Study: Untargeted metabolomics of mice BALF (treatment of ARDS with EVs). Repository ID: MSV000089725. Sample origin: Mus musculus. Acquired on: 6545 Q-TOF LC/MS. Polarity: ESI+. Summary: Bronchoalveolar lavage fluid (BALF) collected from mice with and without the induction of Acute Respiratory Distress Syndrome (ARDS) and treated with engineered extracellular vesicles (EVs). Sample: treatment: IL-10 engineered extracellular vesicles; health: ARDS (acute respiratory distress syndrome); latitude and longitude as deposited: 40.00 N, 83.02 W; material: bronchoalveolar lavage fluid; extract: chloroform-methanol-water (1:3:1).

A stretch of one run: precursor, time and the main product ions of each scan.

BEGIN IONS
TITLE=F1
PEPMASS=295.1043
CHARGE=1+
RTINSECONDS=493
71.051 49
84.960 999
108.081 74
120.082 62
124.014 85
138.018 42
138.065 69
149.023 98
159.001 80
161.055 42
165.022 55
166.086 122
182.008 95
192.004 100
197.052 60
203.118 67
204.922 91
212.921 157
212.952 56
219.080 68
221.116 46
226.960 69
239.057 55
240.919 91
244.999 55
248.136 42
249.040 77
249.091 246
251.023 59
252.122 47
256.877 73
262.980 57
267.956 91
276.856 54
277.088 83
286.098 102
END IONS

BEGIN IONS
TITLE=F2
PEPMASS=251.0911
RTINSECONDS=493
134.942 27
165.091 25
175.010 67
175.037 9
200.803 68
205.034 15
216.072 31
218.753 12
218.942 14
218.982 15
219.008 44
231.124 48
232.967 48
233.033 8
233.077 21
233.126 21
241.900 58
251.089 999
END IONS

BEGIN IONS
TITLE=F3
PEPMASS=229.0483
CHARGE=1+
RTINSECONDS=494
72.938 175
83.051 503
88.951 99
109.063 257
123.083 390
123.112 246
124.043 229
124.989 240
136.930 122
137.027 314
137.149 54
144.938 613
150.022 360
151.110 999
159.080 228
160.082 483
162.930 290
163.042 530
178.876 237
179.036 227
180.992 643
182.907 159
210.931 323
210.998 445
211.143 156
END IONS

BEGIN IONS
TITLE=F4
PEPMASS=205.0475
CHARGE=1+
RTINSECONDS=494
69.034 88
84.960 406
90.975 34
101.062 53
106.955 85
108.967 74
111.047 42
112.075 161
122.067 45
124.964 448
125.015 85
126.965 97
128.943 72
130.889 226
134.940 133
136.928 128
136.950 19
138.982 420
139.027 15
140.956 117
140.986 47
146.059 32
148.999 97
154.975 999
155.014 24
159.120 49
161.042 102
163.035 131
168.988 218
169.009 24
172.935 20
172.987 359
186.955 40
186.999 182
187.090 71
205.049 182
END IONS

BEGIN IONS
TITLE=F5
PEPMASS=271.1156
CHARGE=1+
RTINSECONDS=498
56.965 230
84.959 774
94.040 230
96.051 499
97.098 503
104.049 152
120.080 650
129.015 445
134.054 218
135.082 807
137.057 999
137.079 129
144.101 186
162.948 320
164.966 142
167.037 225
170.949 649
172.950 203
174.826 185
180.966 216
181.121 218
182.055 217
195.060 830
197.080 210
197.203 235
202.803 274
206.883 564
207.109 157
211.146 647
220.874 466
220.925 113
224.915 576
225.106 320
235.025 766
239.019 231
252.911 543
END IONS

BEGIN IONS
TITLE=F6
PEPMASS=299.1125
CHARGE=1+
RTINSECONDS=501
58.066 267
80.950 246
86.971 179
96.084 165
121.990 233
136.970 171
137.023 296
140.005 183
140.142 553
140.984 150
142.061 161
153.051 108
170.051 94
173.941 280
173.999 160
175.099 149
183.103 378
193.003 182
197.050 185
217.124 198
220.878 172
223.135 138
231.013 203
239.058 225
244.886 238
246.895 318
248.947 127
252.929 164
253.061 230
253.084 267
267.058 168
267.114 125
271.168 165
281.078 199
290.891 158
299.109 999
END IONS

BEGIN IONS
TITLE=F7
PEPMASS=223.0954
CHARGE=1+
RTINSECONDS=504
86.977 263
123.083 337
127.002 177
132.902 245
133.078 153
134.059 198
157.191 51
163.086 283
164.086 131
172.930 244
176.988 329
185.005 210
186.986 103
190.908 105
190.944 123
190.975 105
192.914 288
195.027 248
204.984 93
205.048 228
205.095 290
205.119 336
205.169 32
223.099 999
END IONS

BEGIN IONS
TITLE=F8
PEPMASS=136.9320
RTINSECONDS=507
84.959 117
91.052 108
92.966 67
104.936 90
104.961 6
108.984 32
118.918 68
118.981 66
119.010 279
119.038 19
136.932 999
END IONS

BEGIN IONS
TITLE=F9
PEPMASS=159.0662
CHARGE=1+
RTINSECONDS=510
52.949 616
57.036 428
58.073 893
84.959 444
93.956 729
93.976 98
96.937 180
97.050 438
98.980 110
112.989 632
113.045 913
113.085 52
127.887 820
127.907 116
131.085 999
136.935 841
159.063 779
END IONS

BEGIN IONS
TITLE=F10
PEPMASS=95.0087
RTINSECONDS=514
56.966 49
74.999 75
76.995 64
92.993 220
93.018 8
95.008 999
END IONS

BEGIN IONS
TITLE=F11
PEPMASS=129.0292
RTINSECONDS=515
68.984 12
82.949 62
84.958 50
97.005 253
97.029 13
100.934 320
100.953 83
101.009 63
107.088 24
107.109 6
109.025 65
112.942 67
114.960 39
129.031 999
END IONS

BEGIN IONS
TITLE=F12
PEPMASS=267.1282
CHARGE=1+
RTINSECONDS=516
59.048 72
72.079 131
84.956 83
107.085 137
109.064 101
136.010 111
141.019 107
144.080 150
147.990 171
154.051 934
160.880 60
163.086 52
164.108 66
170.088 103
182.994 35
193.085 194
204.918 101
206.890 62
207.060 75
216.942 400
217.939 38
218.002 232
220.881 81
221.135 85
222.977 72
223.129 63
225.070 65
232.045 109
234.952 31
239.140 120
248.997 63
250.144 107
256.847 150
260.218 39
262.005 50
267.131 999
END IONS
